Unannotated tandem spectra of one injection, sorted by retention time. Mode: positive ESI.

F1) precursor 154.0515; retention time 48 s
100.0742   5
111.0453   6
118.0669   7
118.9435   7
126.9741   8
130.9868   6
139.0321   8
151.0396   9
154.0493   100

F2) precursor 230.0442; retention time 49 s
98.1012   68
101.0570   66
105.0019   66
105.0314   60
110.0584   64
114.0904   52
118.0900   60
121.9760   66
127.0558   52
138.0597   52
146.0239   70
161.0376   60
178.1107   62
230.0476   100

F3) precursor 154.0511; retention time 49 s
90.9496   5
110.0622   8
114.9728   5
120.0267   9
120.9664   6
126.0899   14
130.9818   6
134.9410   5
137.0595   8
154.0510   100

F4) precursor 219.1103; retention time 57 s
84.9585   14
96.0696   15
106.9809   18
124.0818   23
126.0410   14
153.9385   14
162.0897   16
165.0523   17
184.1033   27
204.9813   17
212.9540   16
215.0376   20
217.1037   100
219.1109   72

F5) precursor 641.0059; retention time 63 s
172.9277   25
256.1077   33
270.9717   30
283.7357   25
390.0230   47
399.4242   25
439.8880   32
442.2227   29
465.0093   26
505.5125   28
515.4940   25
542.0019   25
600.1124   27
641.0060   100

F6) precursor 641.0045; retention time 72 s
123.9962   36
225.8244   32
248.9521   40
308.9492   33
331.0888   37
331.9498   37
350.1378   36
538.7740   52
568.4753   35
582.0098   53
587.0759   38
602.0161   100
614.8913   51
640.9973   88

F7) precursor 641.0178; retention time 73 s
97.0304   23
189.0156   25
214.9235   25
243.9380   19
257.1283   20
286.9350   31
371.9694   28
450.9761   23
457.8900   23
523.0136   22
569.6808   19
603.0251   41
605.1212   23
641.0256   100

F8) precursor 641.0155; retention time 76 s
81.0315   69
130.0857   80
137.0957   74
192.9314   71
248.0901   71
323.0349   86
386.9306   100
401.0353   71
415.9755   69
425.0690   94
497.0203   100
499.1050   80
533.0496   71
535.0222   69

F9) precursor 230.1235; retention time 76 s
86.0970   16
118.9491   7
140.9720   7
156.8875   8
165.0243   7
167.0692   11
172.0727   18
189.0649   8
199.0634   8
200.0729   14
201.0764   15
211.0712   8
215.0987   28
230.1200   100

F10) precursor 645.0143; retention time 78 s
111.1154   11
187.1068   15
294.0296   11
324.2188   14
371.0526   11
379.1159   11
455.9859   12
534.6709   13
594.6057   14
602.0347   29
609.0369   11
641.5118   50
643.0126   11
645.0118   100

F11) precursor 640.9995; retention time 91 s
185.9504   23
196.0657   23
276.9518   24
302.9736   23
311.9063   19
351.9683   19
375.8967   23
388.9138   18
444.8400   19
521.0007   25
582.9553   21
602.0175   100
603.0347   21
615.9595   21

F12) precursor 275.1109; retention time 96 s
132.0893   8
190.1324   6
203.0693   10
205.0374   6
216.0671   7
228.9630   10
229.9981   10
232.9262   7
248.0345   10
257.0822   8
259.1053   11
261.1737   6
273.0927   6
275.1098   100

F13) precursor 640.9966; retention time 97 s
329.9674   14
343.0166   13
367.7466   17
457.9692   13
458.0835   13
461.9410   14
475.5188   14
544.0082   17
562.2811   13
565.0721   14
602.0173   48
603.0331   20
627.2404   14
641.0057   100

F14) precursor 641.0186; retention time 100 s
164.9604   58
383.1113   42
414.3991   66
415.1508   39
441.0539   36
447.1631   36
480.0711   46
501.1295   37
563.9006   63
574.9916   42
578.9160   37
602.0258   73
637.9567   37
641.0115   100

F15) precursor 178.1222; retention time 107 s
91.0495   5
119.0505   36
129.9611   10
135.9410   11
155.9740   11
178.1240   100

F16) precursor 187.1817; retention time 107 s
84.9578   7
86.0959   19
87.0984   9
145.9305   17
146.0022   9
148.0757   7
154.0836   7
159.9707   10
163.0847   9
163.9319   6
169.0776   8
170.1529   21
179.0620   6
187.1825   100

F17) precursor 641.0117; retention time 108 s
225.1162   22
320.8699   19
330.0998   19
371.1020   19
435.5200   23
459.0214   21
474.0143   18
479.1619   21
484.5360   23
505.6986   19
518.0159   21
522.0084   18
602.0001   22
641.0120   100

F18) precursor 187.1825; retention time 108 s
85.0632   4
86.0994   3
118.1000   4
118.9456   4
128.9501   6
141.0719   3
144.9553   4
163.9412   11
170.1557   13
171.1507   4
172.1085   3
181.9518   9
182.9558   4
187.1824   100

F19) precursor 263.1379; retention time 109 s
86.0979   5
86.8672   4
97.0268   5
127.0186   5
136.0419   6
138.9865   4
144.9165   5
145.0684   6
149.0340   4
205.0503   4
243.0491   6
261.0739   6
261.1314   100
263.1370   36

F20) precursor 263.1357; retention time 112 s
79.0579   4
162.0775   3
180.9452   3
181.0458   4
200.1206   4
200.2455   3
204.0639   3
221.0128   3
223.0955   3
226.0481   3
256.1529   4
260.1486   3
261.1323   100
263.1393   38

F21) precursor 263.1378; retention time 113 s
109.1050   4
136.0747   4
136.9331   4
140.0023   4
150.0947   4
174.0558   5
176.0758   4
199.0388   5
203.0815   4
218.0803   5
234.0683   5
246.0862   7
247.0752   6
261.1312   100

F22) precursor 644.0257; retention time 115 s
226.1009   43
313.9435   43
322.1095   51
399.0159   49
448.2091   44
455.9940   47
456.1010   75
485.0079   48
497.9926   41
570.1970   41
602.0316   99
641.0009   76
641.2275   40
641.5057   100

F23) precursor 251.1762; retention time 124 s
86.0998   14
104.1057   13
119.0908   13
130.0886   11
144.0786   10
155.0784   13
157.0012   11
199.9931   9
201.0765   10
207.0495   10
226.9309   12
234.1471   19
235.1461   16
251.1753   100

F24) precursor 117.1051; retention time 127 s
75.0279   20
84.0795   33
115.0503   18
117.1035   100

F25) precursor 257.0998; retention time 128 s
95.0556   7
113.9603   6
129.0563   5
150.0931   8
165.0475   7
165.1110   6
192.0532   6
193.1419   6
203.1408   6
212.0698   5
224.0667   6
235.9955   6
238.9080   8
257.0997   100

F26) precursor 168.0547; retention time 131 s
84.9600   22
108.0333   8
115.0081   5
119.0024   5
121.0727   6
125.9877   14
126.0403   7
139.0535   15
143.9936   9
146.1090   13
147.0324   6
154.0584   8
162.0089   9
168.0555   100

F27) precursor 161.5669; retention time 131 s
100.9900   12
104.0318   9
117.0691   9
118.9934   10
126.0455   45
126.1062   13
130.0030   20
139.0543   100
139.9826   11
145.0172   7
148.0580   16

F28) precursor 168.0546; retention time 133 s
84.9589   18
116.9648   6
117.0410   16
125.9860   6
126.0441   29
126.9920   8
130.9436   6
135.0487   6
137.1035   9
139.0509   27
143.9957   12
148.0552   16
154.9644   6
168.0545   100

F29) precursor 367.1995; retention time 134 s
125.0564   10
188.0355   12
213.2072   11
233.0748   13
239.1457   9
246.0806   9
289.0771   10
318.0004   10
321.1221   27
343.1293   12
347.1658   52
348.8905   9
365.1813   100
367.2007   10

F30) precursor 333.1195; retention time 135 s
151.0777   7
186.1460   7
212.1320   7
218.1136   7
230.0920   6
242.0993   7
275.1066   16
286.0990   9
314.1487   8
315.1009   6
316.1089   9
331.1297   7
331.2173   14
333.1160   100

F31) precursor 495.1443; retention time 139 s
81.0369   10
128.0632   9
148.0844   9
152.0784   8
189.0548   8
197.9965   9
213.8764   8
243.1571   8
375.2105   16
381.1727   13
382.0774   10
386.1295   8
493.1542   14
495.1510   100

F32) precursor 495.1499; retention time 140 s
89.0573   8
147.0702   11
162.9266   11
186.1160   12
213.0981   10
368.1410   9
375.1982   13
407.3741   9
451.0003   9
484.6934   13
492.1984   9
492.2477   13
493.1062   9
495.1483   100

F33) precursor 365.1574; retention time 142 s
305.1577   8
363.1624   100
365.1585   17

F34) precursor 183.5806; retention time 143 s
97.9686   13
98.8805   9
113.9663   11
125.9647   7
126.0446   16
139.0522   39
141.9594   18
145.0203   6
148.0231   6
148.0551   6
159.9707   10
161.0650   100
163.0288   26
181.0347   9

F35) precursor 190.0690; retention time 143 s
115.0049   5
115.0730   4
121.0628   4
126.0442   33
139.0520   15
148.0580   4
152.0612   10
154.9996   4
158.0165   3
160.0527   5
161.0668   15
177.0456   8
181.0576   5
190.0680   100

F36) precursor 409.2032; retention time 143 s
159.0329   6
189.0438   7
231.1126   8
233.0698   14
277.0958   13
282.0946   6
353.1580   7
365.1537   44
376.6771   7
391.1530   7
391.1960   30
407.1389   7
407.1901   14
409.2066   100

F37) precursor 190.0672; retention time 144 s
105.0734   9
129.0566   10
137.9576   7
139.0497   32
145.0224   7
146.0435   9
159.0448   7
161.0647   48
162.0689   8
163.0253   6
167.9734   10
168.0608   11
187.0349   11
190.0692   100

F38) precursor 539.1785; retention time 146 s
133.0779   10
213.1682   14
231.0654   15
274.3115   11
290.1430   13
382.9266   12
419.2166   39
467.1472   11
519.1997   12
536.2834   20
537.1526   21
537.2028   12
537.2277   19
539.1730   100

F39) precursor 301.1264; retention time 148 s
84.0849   3
136.0739   6
143.1181   5
161.1369   4
167.0343   5
171.1127   4
173.1065   3
190.0532   5
197.0804   6
212.0840   4
223.0596   4
233.0734   3
244.1627   4
301.1278   100

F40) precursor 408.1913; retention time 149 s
196.1353   6
261.1631   5
268.1066   5
275.1111   7
319.1327   6
341.3182   4
363.1651   5
364.1648   5
371.1075   7
389.1435   4
391.1859   4
406.1597   6
406.2036   4
408.1941   100

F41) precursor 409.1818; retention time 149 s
251.0896   3
407.1881   100
409.1855   73

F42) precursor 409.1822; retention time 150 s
349.1812   5
407.1886   100
409.1814   40

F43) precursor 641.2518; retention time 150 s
89.0610   20
133.0864   22
156.0118   15
177.1119   5
221.1388   4
265.1675   3
271.0329   23
272.0327   3
273.0306   4
283.1741   3
327.2003   6
371.2276   100
372.2283   20
373.2188   3

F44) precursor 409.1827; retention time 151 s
349.1839   9
407.1886   100
409.1867   14

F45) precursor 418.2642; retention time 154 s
103.0393   100
103.0796   36
104.0410   53
183.9708   33
189.0627   31
191.0930   53
224.0931   38
251.1289   33
353.1815   67
366.1963   37
399.1844   85
400.2302   35
416.1713   50
416.2206   58

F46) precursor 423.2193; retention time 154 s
105.0281   4
111.0355   4
134.0966   5
197.0973   6
264.1456   6
291.1236   5
309.1846   5
320.8093   6
343.0998   5
363.1615   13
408.1163   6
421.1045   9
421.1670   100
423.2220   55

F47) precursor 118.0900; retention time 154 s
107.5189   12
118.0872   100

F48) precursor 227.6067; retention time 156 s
77.8957   8
121.1034   8
139.0511   16
145.0209   20
152.0637   8
161.0655   91
163.0287   24
183.0802   66
189.0432   43
205.0916   100
207.0565   26
208.0526   11
215.0604   12
223.1001   9

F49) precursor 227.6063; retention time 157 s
117.0402   6
139.0522   19
145.0178   26
148.0604   10
161.0639   67
163.0273   48
174.0740   11
183.0780   79
184.0802   8
187.0246   6
189.0435   41
205.0919   100
207.0552   44
210.9359   7

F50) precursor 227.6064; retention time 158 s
89.0606   9
121.1029   9
126.0436   13
145.0194   15
161.0653   44
163.0295   24
181.0195   8
181.0444   10
182.0943   11
183.0774   50
189.0433   29
190.0479   10
205.0894   100
207.0558   49

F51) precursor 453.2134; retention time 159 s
393.2091   11
451.2151   100
453.2152   9

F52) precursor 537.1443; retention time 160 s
159.0957   8
187.0076   31
205.0181   74
206.0201   11
223.0289   91
224.0312   9
227.1100   11
241.0384   79
242.0427   15
259.0515   9
371.0806   100
372.0837   35
389.0916   72
390.0964   19

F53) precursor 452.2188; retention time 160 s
149.0327   3
209.1219   4
223.0401   4
228.0997   4
250.1201   3
283.0919   4
285.9812   3
289.1048   4
302.1111   3
308.1966   3
393.2089   55
394.2141   11
440.4781   3
452.2186   100

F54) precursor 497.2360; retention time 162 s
167.0826   3
177.0613   3
245.0489   3
249.1212   3
290.9906   2
333.9893   3
346.1665   2
393.2025   2
437.1750   2
447.1422   2
451.2206   5
495.1350   3
495.2424   100
497.2361   79

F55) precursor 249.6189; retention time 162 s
89.0582   10
145.0152   63
161.0643   47
163.0273   27
163.0661   9
183.0765   37
189.0463   32
205.0902   29
207.0549   74
218.0984   9
223.0340   10
225.0599   10
227.1048   84
233.0708   100

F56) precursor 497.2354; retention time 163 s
451.2087   3
495.2421   100
497.2376   87

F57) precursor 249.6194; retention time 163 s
89.0586   14
145.0162   23
161.0680   44
163.0302   36
174.0721   21
183.0789   37
189.0442   41
196.0863   12
205.0913   46
207.0552   63
215.0617   12
227.1047   100
228.1099   14
233.0691   62

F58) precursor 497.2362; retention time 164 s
437.2346   9
438.2363   3
495.2417   100
497.2372   30

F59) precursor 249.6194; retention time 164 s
89.0610   12
139.0539   20
145.0174   78
161.0655   65
163.0285   35
183.0789   33
189.0438   68
196.0841   16
205.0920   97
206.0941   12
207.0540   44
227.1053   100
228.1055   11
233.0675   34

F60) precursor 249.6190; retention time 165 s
141.0573   13
145.0202   14
161.0681   27
163.0316   27
181.0382   18
183.0764   17
196.0945   13
205.0927   18
207.0555   56
218.1000   22
225.0627   17
227.1060   100
231.9274   14
233.0697   50

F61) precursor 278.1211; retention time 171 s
116.0716   21
133.1616   17
148.0576   12
161.0631   24
174.0757   21
177.0073   12
177.0558   11
183.0766   19
190.0712   12
207.0562   20
239.1048   12
241.1146   11
252.0839   15
278.1186   100

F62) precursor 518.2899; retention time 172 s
87.0447   3
89.0605   42
103.0398   16
104.0428   2
107.0681   3
131.0682   6
133.0854   50
177.1118   19
221.1394   7
265.1655   3
309.1893   4
353.2228   3
503.3048   100
504.3108   17

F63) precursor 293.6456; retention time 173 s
161.0648   31
163.0288   22
183.0765   22
189.0426   30
196.0846   19
205.0897   18
207.0513   24
218.0999   24
227.1036   21
233.0690   52
249.1164   46
251.0822   27
271.1313   100
277.0988   39

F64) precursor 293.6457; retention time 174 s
145.0171   22
161.0642   25
163.0271   42
189.0436   39
196.0857   26
207.0546   50
218.0985   18
227.1045   14
233.0692   51
249.1198   30
251.0812   41
259.0826   13
271.1311   100
277.0972   55

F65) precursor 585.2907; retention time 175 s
525.2878   10
526.2958   4
583.2935   100
585.2881   14

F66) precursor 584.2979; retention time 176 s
275.1121   2
319.1364   2
525.2861   47
526.2939   8
527.2900   3
528.2952   2
558.0077   2
581.3646   2
582.3452   2
584.2968   100

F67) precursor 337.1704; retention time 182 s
89.0606   17
133.0859   13
144.0754   4
166.0900   7
177.1101   5
188.1059   8
189.0442   5
207.0533   5
233.0707   7
251.0789   4
277.0936   6
315.1589   7
329.1889   7
337.1705   100

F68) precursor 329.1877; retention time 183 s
89.0605   100
90.0667   9
122.0631   8
133.0857   40
144.0780   51
166.0927   45
177.1113   23
182.0811   8
188.1074   12
210.1176   8
221.1339   7
232.1295   6
263.1084   8
329.1837   12

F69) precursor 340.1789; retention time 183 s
89.0599   3
133.0869   3
142.0348   1
159.1067   1
188.1024   2
189.0879   1
265.1706   1
316.1615   1
321.1243   1
330.2004   1
337.6736   1
338.1732   5
338.6763   2
340.1792   100

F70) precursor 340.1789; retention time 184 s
89.0608   4
129.0700   1
133.0845   1
135.0923   1
155.0637   1
166.0903   2
178.1162   1
182.0891   1
188.1053   1
219.0621   2
234.0701   1
338.1717   5
338.6736   3
340.1793   100

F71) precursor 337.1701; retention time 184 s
89.0609   27
133.0868   7
144.0783   7
145.0171   3
166.0902   11
177.1122   7
188.1030   11
196.0890   6
207.0535   6
210.1187   3
233.0687   7
277.0981   4
315.1557   7
337.1712   100

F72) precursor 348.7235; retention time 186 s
80.0552   17
89.0604   82
102.0700   11
124.0810   10
133.0858   100
144.0777   13
155.1001   21
166.0920   20
177.1118   56
188.1029   9
199.1286   14
221.1406   12
340.2089   13
347.1716   15

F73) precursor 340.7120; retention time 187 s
80.0554   14
87.0436   4
89.0602   100
102.0680   11
111.0728   5
124.0820   14
133.0857   70
134.0874   4
146.0951   8
155.0987   16
177.1122   38
199.1262   8
219.1232   3
221.1365   6

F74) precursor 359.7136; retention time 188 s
89.0607   100
133.0873   75
134.0916   20
144.0780   88
166.0889   39
177.1130   64
188.1040   61
210.1157   27
218.1010   22
261.1339   20
277.0982   19
337.1660   26
351.1982   73
351.7036   18

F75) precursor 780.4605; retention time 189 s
89.0608   21
133.0905   15
155.0703   19
161.1195   13
221.1483   19
239.1443   12
588.2293   16
620.2490   15
651.2483   16
703.5775   16
759.2417   15
764.4387   21
778.2742   14
780.4548   100

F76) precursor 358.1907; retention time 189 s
89.0614   95
103.0363   32
133.0869   100
145.0061   29
146.0911   41
177.1135   38
178.1154   42
188.1086   56
210.1150   39
253.0876   29
337.1717   35
340.2074   78
340.7126   39
351.2045   33

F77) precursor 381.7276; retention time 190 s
89.0601   100
124.0809   9
133.0857   56
144.0775   28
166.0915   46
177.1116   21
188.1028   43
210.1161   18
221.1388   10
232.1310   12
254.1424   7
359.1824   8
362.7275   12
373.2151   37

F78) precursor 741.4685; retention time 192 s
87.0457   13
89.0607   45
131.0707   9
133.0858   82
134.0939   5
175.0985   8
177.1140   27
265.1601   4
723.4325   38
724.4487   12
738.2542   4
738.4436   5
739.4164   5
741.4670   100

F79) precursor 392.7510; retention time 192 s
87.0450   12
89.0599   83
102.0673   9
111.0738   10
124.0835   9
133.0855   100
155.1002   11
166.0898   12
177.1128   48
188.1055   10
199.1280   25
221.1380   21
384.2392   14
391.1969   17

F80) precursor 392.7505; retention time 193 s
80.0567   9
87.0452   9
89.0598   100
124.0807   19
133.0854   66
155.1004   9
166.0903   15
177.1125   56
188.0981   10
199.1245   14
221.1391   23
243.1525   12
265.1587   8
391.1914   9

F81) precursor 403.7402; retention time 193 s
89.0595   100
133.0853   87
144.0784   24
166.0892   58
177.1127   70
188.1029   47
199.1262   34
210.1169   30
221.1383   19
232.1293   32
254.1440   24
384.2375   21
395.2302   68
395.7286   17

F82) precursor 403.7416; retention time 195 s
89.0610   54
113.0568   10
133.0869   100
144.0766   42
151.0738   11
166.0890   40
177.1143   18
188.1021   22
203.0827   9
210.1190   29
221.1412   10
232.1258   10
254.1424   32
395.2287   24

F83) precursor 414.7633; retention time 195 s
87.0459   12
89.0598   100
90.0602   11
102.0675   17
133.0868   71
144.0787   28
155.0989   28
166.0889   27
177.1125   73
188.1055   18
221.1358   37
243.1534   14
406.2491   14
413.2079   60

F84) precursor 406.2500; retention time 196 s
80.0534   14
87.0451   5
89.0600   100
102.0680   15
124.0843   9
133.0872   80
146.0939   7
155.0998   25
177.1116   37
199.1234   16
221.1393   14
243.1509   6
403.7102   6
404.2174   5

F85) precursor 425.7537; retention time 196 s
89.0599   100
133.0867   86
144.0785   19
166.0914   33
177.1140   55
180.1028   18
188.1026   33
221.1376   21
232.1290   18
254.1406   14
406.2552   14
414.7626   17
417.2397   52
417.7437   20

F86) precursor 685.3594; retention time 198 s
136.0746   3
269.1069   3
286.1033   3
316.1694   3
377.0094   3
391.0799   3
413.1535   3
415.1337   2
470.2526   2
489.2169   3
639.3541   5
681.4211   4
683.3778   3
685.3605   100

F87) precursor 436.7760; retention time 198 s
87.0451   37
89.0597   98
102.0685   24
133.0869   100
166.0916   9
173.0926   12
177.1131   43
199.1228   17
221.1389   32
232.1310   9
243.1515   10
283.1740   11
428.2668   13
435.2188   75

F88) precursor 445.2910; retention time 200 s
89.0617   100
133.0854   59
144.0767   23
177.1135   48
221.1373   34
232.1277   22
254.1409   18
261.1316   18
265.1678   29
428.2632   39
428.7639   21
436.7734   25
439.2523   50
443.2353   23

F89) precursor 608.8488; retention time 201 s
87.0416   19
89.0603   41
133.0856   73
177.1115   28
349.1776   17
371.2352   18
393.2107   20
437.2397   18
481.2639   24
589.3415   45
598.3651   21
600.3361   100
600.8356   68
607.3063   38

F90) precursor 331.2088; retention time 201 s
127.0942   3
132.1010   3
142.0166   4
155.1144   4
181.0972   3
200.1253   4
205.0485   3
242.1155   3
284.1239   3
284.1512   6
315.1328   3
329.0843   3
329.1935   23
331.2104   100

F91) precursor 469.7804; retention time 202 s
89.0600   70
124.0806   11
133.0856   100
166.0908   26
177.1130   42
188.1026   36
199.1192   15
210.1151   26
221.1368   20
232.1252   19
276.1519   12
450.2841   16
459.2955   23
461.2674   50

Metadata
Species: Homo sapiens
Mass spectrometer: maXis impact HD
Preparation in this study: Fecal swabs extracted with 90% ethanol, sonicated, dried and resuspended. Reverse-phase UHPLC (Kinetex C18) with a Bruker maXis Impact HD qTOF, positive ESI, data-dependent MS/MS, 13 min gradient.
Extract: 90% ethanol-water
Material: stool (fecal swab)
Method: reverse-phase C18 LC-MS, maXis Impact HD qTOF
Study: American Gut Phase 1 - Metabolomics
